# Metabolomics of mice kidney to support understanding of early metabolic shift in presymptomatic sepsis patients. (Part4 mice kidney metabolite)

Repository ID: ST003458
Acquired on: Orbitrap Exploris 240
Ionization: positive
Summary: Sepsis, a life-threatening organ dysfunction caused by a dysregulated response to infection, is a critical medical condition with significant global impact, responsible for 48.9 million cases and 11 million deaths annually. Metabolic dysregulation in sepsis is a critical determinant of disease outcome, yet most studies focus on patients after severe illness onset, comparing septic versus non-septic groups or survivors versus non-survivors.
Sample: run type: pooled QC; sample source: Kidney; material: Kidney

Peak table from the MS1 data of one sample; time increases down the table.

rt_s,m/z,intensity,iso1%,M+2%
428,466.273,5.4e5,-,-
428,827.200,4.6e5,-,-
428,227.175,4.6e5,-,-
428,673.385,4.2e5,-,-
428,799.424,3.4e5,-,-
428,429.307,3.3e5,-,-
428,199.180,2.6e5,-,-
429,159.065,2.0e6,-,-
429,507.318,2.0e6,30,-
429,746.079,1.8e6,-,-
429,529.300,1.4e6,28,-
429,821.208,1.3e6,157,-
429,627.689,5.1e5,160,-
429,548.356,4.9e5,-,-
429,335.134,4.4e5,-,-
429,301.162,3.7e5,-,-
429,956.764,3.7e5,-,-
429,807.203,1.5e6,71,-
429,697.899,1.5e6,60,-
429,807.454,1.5e6,-,-
429,675.368,1.2e6,-,-
429,697.647,1.0e6,131,-
429,229.227,1.0e6,-,-
429,806.952,8.8e5,-,-
429,638.691,8.7e5,111,-
429,555.355,6.2e5,-,-
429,843.832,5.6e5,103,-
429,688.171,5.0e5,-,-
429,860.337,4.8e5,-,-
429,767.185,4.7e5,-,-
429,752.848,4.6e5,81,-
429,819.065,4.5e5,-,-
429,767.408,4.4e5,-,-
429,229.143,4.1e5,-,-
429,710.393,3.7e5,-,-
429,863.982,3.6e5,-,-
429,740.415,3.6e5,-,-
429,888.238,2.9e5,-,-
430,750.407,1.6e6,-,-
430,750.518,1.6e6,-,-
430,688.471,1.4e6,-,-
430,764.745,1.3e6,72,-
430,764.855,1.2e6,-,-
430,750.295,1.2e6,98,-
430,675.567,1.1e6,-,-
430,688.371,1.1e6,-,-
430,688.271,1.0e6,-,-
430,764.634,1.0e6,116,-
430,675.667,9.8e5,-,-
430,688.572,8.9e5,-,-
430,374.229,7.6e5,-,-
430,688.671,7.5e5,-,-
430,750.741,6.9e5,-,-
430,675.266,6.7e5,94,-
430,750.183,6.7e5,-,-
430,822.920,5.9e5,168,-
430,321.131,5.6e5,-,-
430,757.129,5.5e5,-,-
430,843.958,5.2e5,97,-
430,764.521,4.9e5,-,-
430,860.464,4.8e5,-,-
430,844.080,4.8e5,-,-
430,169.122,3.5e5,-,-
430,757.378,3.3e5,-,-
430,710.791,2.7e5,-,-
431,378.239,1.4e6,-,-
431,865.473,1.2e6,117,-
431,834.442,1.1e6,76,-
431,675.467,9.8e5,-,-
431,823.090,9.5e5,-,-
431,536.343,8.8e5,-,-
431,705.792,7.5e5,-,-
431,811.249,7.5e5,-,-
431,614.838,7.1e5,-,-
431,705.650,7.0e5,-,-
431,811.082,6.9e5,111,-
431,705.506,6.7e5,-,-
431,358.270,6.6e5,-,-
431,777.309,6.3e5,-,-
431,777.531,6.3e5,-,-
431,863.465,5.8e5,-,-
431,973.299,5.6e5,-,-
431,699.880,5.5e5,-,-
431,107.085,4.7e5,-,-
431,917.949,4.4e5,-,-
431,823.423,4.0e5,-,-
431,695.356,3.4e5,-,-
431,223.130,3.4e5,-,-
431,659.379,2.6e5,-,-
431,173.117,2.5e5,-,-
431,647.849,1.0e6,-,-
431,109.101,8.0e5,-,-
431,599.380,5.6e5,-,-
431,195.099,5.4e5,-,-
431,973.498,5.3e5,-,-
431,789.987,5.2e5,-,-
431,811.583,5.1e5,-,-
431,680.385,4.4e5,-,-
431,845.435,3.7e5,-,-
431,736.392,3.2e5,-,-
432,839.977,1.8e6,65,-
432,672.183,1.6e6,32,-
432,677.366,1.4e6,41,-
432,701.403,1.1e6,-,-
432,560.487,9.3e5,71,-
432,843.223,9.0e5,-,-
432,366.237,8.3e5,-,-
432,842.973,8.2e5,80,-
432,701.654,7.3e5,-,-
432,711.188,7.1e5,-,-
432,711.088,7.0e5,-,-
432,415.292,7.0e5,-,-
432,710.989,6.7e5,-,-
432,710.888,5.7e5,69,-
432,789.874,5.5e5,86,-
432,789.764,5.4e5,149,-
432,699.348,5.4e5,160,-
432,621.393,5.3e5,-,-
432,560.320,4.8e5,157,-
432,842.720,4.4e5,-,-
432,845.721,3.7e5,-,-
432,888.486,2.4e5,-,-
433,726.802,1.2e6,-,-
433,672.985,1.2e6,-,-
433,858.236,1.2e6,-,-
433,686.591,1.1e6,-,-
433,847.601,1.1e6,83,-
433,726.660,1.0e6,-,-
433,726.945,8.9e5,-,-
433,686.992,8.3e5,-,-
433,847.434,7.9e5,168,-
433,726.516,7.8e5,-,-
433,636.077,6.5e5,-,-
433,588.831,6.4e5,-,-
433,727.088,6.0e5,-,-
433,619.343,5.8e5,94,-
433,686.392,5.2e5,-,-
433,273.167,3.3e5,-,-
433,117.091,3.2e5,-,-
433,698.745,2.8e5,-,-
433,547.312,1.5e6,-,-
433,857.986,1.5e6,-,-
433,598.998,1.3e6,112,-
433,686.791,1.1e6,-,-
433,756.229,1.1e6,48,-
433,630.693,1.1e6,62,-
433,630.525,9.9e5,112,-
433,945.536,8.9e5,-,-
433,945.284,8.9e5,80,-
433,757.031,8.6e5,-,-
433,813.445,8.6e5,136,-
433,562.321,8.2e5,79,-
433,562.571,8.1e5,-,-
433,759.700,7.7e5,-,-
433,857.735,6.8e5,63,-
433,858.489,6.4e5,-,-
433,945.035,4.4e5,-,-
433,630.360,3.7e5,-,-
433,782.420,3.1e5,118,-
434,825.214,3.9e5,52,-
434,463.292,2.5e5,-,-
435,327.170,1.5e6,-,-
435,155.047,1.2e6,-,-
435,177.112,1.2e6,-,-
435,103.039,1.0e6,-,-
435,199.094,9.2e5,-,-
435,741.698,6.1e5,-,-
435,127.015,5.0e5,-,-
435,649.236,4.6e5,-,-
435,741.841,4.2e5,-,-
435,649.111,4.0e5,-,-
435,741.983,3.4e5,-,-
435,330.239,3.4e5,-,-
435,101.060,3.1e5,-,-
435,621.846,9.9e5,76,-
435,354.179,8.4e5,-,-
435,366.182,4.7e5,-,-
435,356.254,4.1e5,-,-
435,649.360,3.3e5,-,-
436,488.159,1.3e6,55,-
436,669.112,1.0e6,-,-
436,689.393,7.3e5,-,-
436,861.740,6.2e5,-,-
436,689.595,5.4e5,-,-
436,861.492,5.2e5,79,-
436,336.165,5.2e5,-,-
436,392.254,5.0e5,-,-
436,876.459,4.5e5,-,-
437,603.670,1.5e6,93,-
437,181.071,1.3e6,-,-
437,163.060,1.2e6,-,-
437,905.001,1.0e6,98,-
437,843.730,9.8e5,69,-
437,88.021,9.4e5,-,-
437,675.388,7.2e5,-,-
437,732.423,6.7e5,-,-
437,179.107,6.7e5,-,-
437,151.112,6.6e5,-,-
437,668.861,6.4e5,110,-
437,133.101,5.4e5,-,-
437,189.037,5.4e5,-,-
437,843.481,4.9e5,150,-
437,876.258,4.6e5,-,-
437,93.070,4.4e5,-,-
437,776.095,4.1e5,-,-
437,674.985,3.7e5,-,-
437,863.213,3.6e5,-,-
437,167.055,3.5e5,-,-
437,149.045,2.9e5,-,-
437,730.383,2.7e5,-,-
437,211.094,2.2e6,-,-
437,231.207,1.8e6,-,-
437,265.035,1.3e6,-,-
437,740.426,9.1e5,-,-
437,690.870,7.8e5,53,-
437,740.676,7.7e5,-,-
437,675.186,7.5e5,-,-
437,691.121,7.5e5,-,-
437,171.102,7.0e5,-,-
437,189.112,7.0e5,-,-
437,227.022,6.7e5,-,-
437,203.128,5.9e5,-,-
437,687.373,5.7e5,-,-
437,684.943,5.6e5,-,-
437,715.417,5.1e5,-,-
437,684.800,5.1e5,-,-
437,740.175,5.0e5,-,-
437,799.100,5.0e5,-,-
437,690.619,4.8e5,-,-
437,223.131,4.4e5,-,-
437,841.652,4.4e5,-,-
437,226.042,4.1e5,-,-
437,798.933,3.9e5,-,-
437,824.445,3.7e5,-,-
437,202.144,3.7e5,-,-
437,183.102,3.4e5,-,-
437,123.117,3.4e5,-,-
437,740.927,3.4e5,-,-
437,805.937,3.2e5,98,-
437,687.705,2.9e5,-,-
437,239.059,2.9e5,-,-
437,776.195,2.8e5,-,-
437,227.040,2.8e5,-,-
437,241.038,2.8e5,-,-
438,658.880,2.0e6,72,-
438,842.053,1.2e6,-,-
438,842.252,1.1e6,-,-
438,841.852,9.7e5,20,-
438,651.353,8.4e5,-,-
438,685.088,6.2e5,-,-
438,651.102,5.8e5,84,-
438,701.711,5.6e5,77,-
438,701.877,5.5e5,-,-
438,842.654,5.3e5,-,-
438,685.230,5.2e5,-,-
438,459.318,3.7e5,-,-
438,715.168,2.9e5,-,-
438,816.926,2.6e5,-,-
439,367.238,2.1e6,25,-
439,776.255,5.6e5,-,-
439,756.578,4.2e5,111,-
439,648.782,3.6e5,-,-
439,195.138,3.5e5,-,-
439,819.432,3.2e5,-,-
439,213.149,2.8e5,-,-
439,860.129,2.7e5,189,-
439,101.096,1.4e6,-,-
439,443.323,1.1e6,-,-
439,185.116,6.5e5,-,-
439,154.123,2.7e5,-,-
439,776.360,2.6e5,-,-
439,756.409,2.5e5,195,-
440,227.125,1.7e6,-,-
440,380.252,1.5e6,-,-
440,172.133,1.5e6,-,-
440,155.107,8.2e5,-,-
440,195.099,5.1e5,-,-
440,83.085,4.5e5,-,-
440,173.117,4.1e5,-,-
440,890.144,3.3e5,-,-
441,213.160,4.8e5,-,-
441,762.986,3.5e5,-,-
441,129.091,7.5e5,-,-
441,772.908,5.2e5,-,-
442,198.149,1.1e6,-,-
442,703.481,1.0e6,-,-
442,791.164,6.3e5,54,-
442,703.369,5.6e5,-,-
442,764.027,4.4e5,-,-
443,544.317,1.1e6,-,-
443,713.276,7.6e5,-,-
443,791.413,7.5e5,-,-
443,703.593,6.9e5,-,-
443,791.292,6.7e5,-,-
443,177.127,6.4e5,-,-
443,854.482,6.3e5,-,-
443,791.540,5.7e5,-,-
443,186.149,4.4e5,-,-
443,775.748,3.9e5,-,-
443,776.408,3.8e5,-,-
443,89.071,1.2e6,-,-
443,792.416,8.7e5,-,-
443,713.077,8.1e5,-,-
443,792.308,6.6e5,102,-
443,713.176,6.4e5,-,-
443,758.508,5.2e5,-,-
443,853.814,5.2e5,-,-
443,758.401,4.9e5,-,-
443,737.498,4.6e5,-,-
443,838.437,4.3e5,-,-
443,713.477,4.0e5,-,-
444,183.138,1.1e6,-,-
444,222.146,1.0e6,-,-
444,207.159,8.3e5,-,-
444,842.444,8.0e5,-,-
444,792.529,6.6e5,-,-
444,201.148,6.1e5,-,-
444,227.022,5.8e5,-,-
444,745.503,5.2e5,-,-
444,685.760,4.7e5,-,-
444,891.342,4.5e5,-,-
444,151.096,4.0e5,-,-
444,163.977,2.6e5,-,-
445,289.212,1.2e6,-,-
445,69.717,1.0e6,-,-
445,265.036,9.4e5,-,-
445,95.085,7.9e5,-,-
445,685.660,6.8e5,-,-
445,779.422,3.8e5,-,-
445,169.122,3.1e5,-,-
445,856.696,9.2e5,72,-
445,856.823,9.1e5,-,-
445,857.071,8.4e5,-,-
445,761.621,8.0e5,106,-
445,856.948,7.9e5,-,-
445,685.561,4.6e5,-,-
445,187.133,3.4e5,-,-
445,112.039,3.3e5,-,-
445,920.483,2.7e5,-,-
445,768.409,2.6e5,-,-
446,663.359,2.0e6,-,-
446,663.560,2.0e6,-,-
446,350.181,2.0e6,-,-
446,556.407,1.7e6,-,-
446,663.759,1.3e6,-,-
446,355.137,1.2e6,-,-
446,828.697,1.2e6,-,-
446,812.460,7.5e5,85,-
446,761.510,6.4e5,154,-
446,753.841,5.7e5,-,-
447,761.734,1.6e6,89,-
447,700.567,1.2e6,-,-
447,875.457,1.1e6,-,-
447,875.332,1.1e6,-,-
447,761.907,1.1e6,53,-
447,700.267,1.0e6,-,-
447,700.667,7.3e5,-,-
447,753.727,6.6e5,116,-
447,753.952,6.0e5,-,-
447,874.957,5.0e5,-,-
447,856.572,4.8e5,-,-
447,625.674,3.7e5,-,-
447,728.205,2.0e6,37,-
447,543.463,1.8e6,-,-
447,607.340,1.8e6,-,-
447,778.073,1.8e6,-,-
447,777.962,1.8e6,86,-
447,875.207,1.5e6,-,-
447,910.255,1.4e6,97,-
447,607.173,1.4e6,-,-
447,778.407,1.1e6,-,-
447,875.082,1.1e6,56,-
447,700.366,1.0e6,-,-
447,820.437,7.9e5,-,-
447,543.295,6.7e5,-,-
447,372.286,6.5e5,-,-
448,910.506,1.4e6,-,-
448,760.977,6.2e5,-,-
448,761.402,6.2e5,-,-
448,910.002,6.0e5,-,-
449,748.219,2.1e6,-,-
449,748.420,1.9e6,-,-
449,309.227,1.6e6,-,-
449,748.621,1.3e6,-,-
449,457.339,1.2e6,-,-
449,807.447,1.0e6,-,-
449,808.114,8.4e5,-,-
449,664.538,7.7e5,-,-
450,85.716,1.9e6,-,-
450,551.315,1.8e6,-,-
450,646.028,1.7e6,-,-
450,85.627,1.7e6,-,-
450,651.350,1.5e6,-,-
450,550.741,1.4e6,-,-
450,71.449,1.3e6,-,-
450,782.220,1.3e6,-,-
450,563.510,1.3e6,-,-
450,71.375,1.2e6,-,-
450,767.833,8.5e5,-,-
450,969.038,7.9e5,-,-
